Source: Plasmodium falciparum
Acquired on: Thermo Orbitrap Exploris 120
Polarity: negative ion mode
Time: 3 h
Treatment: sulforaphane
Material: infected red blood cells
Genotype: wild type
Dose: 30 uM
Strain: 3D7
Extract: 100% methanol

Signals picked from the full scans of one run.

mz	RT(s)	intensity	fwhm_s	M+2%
713.597	864	1.1e5	25	-
914.509	864	1.0e5	22	-
794.575	864	1.0e5	14	-
744.597	864	8.5e4	25	-
96.989	864	8.0e4	26	-
988.422	864	6.5e4	27	-
436.774	865	6.8e5	31	-
676.641	865	2.4e5	28	-
663.619	865	1.1e5	16	-
836.599	865	9.2e4	19	-
693.619	865	8.1e4	27	-
1026.378	865	7.8e4	21	-
716.595	865	7.0e4	29	-
724.620	865	6.6e4	19	-
430.740	866	7.1e5	32	47
574.686	866	3.4e5	31	-
650.598	866	2.5e5	30	-
200.903	866	2.0e5	21	-
576.684	866	1.8e5	26	-
119.002	866	1.3e5	24	-
570.650	866	8.5e4	31	-
536.730	867	3.1e5	33	-
172.926	867	2.6e5	21	-
614.640	867	2.5e5	31	-
141.974	867	1.5e5	25	-
888.466	867	1.4e5	26	99
694.619	867	1.4e5	20	-
643.642	867	1.3e5	24	-
624.664	867	1.1e5	21	-
392.784	867	1.0e5	30	-
775.597	867	7.3e4	18	-
912.511	867	7.2e4	14	-
451.349	867	6.7e4	47	-
338.815	868	3.7e5	27	-
674.642	868	3.3e5	30	-
714.596	868	2.2e5	27	-
652.596	868	1.8e5	26	-
568.652	868	1.3e5	31	-
75.278	868	1.2e5	40	-
662.619	868	8.2e4	24	-
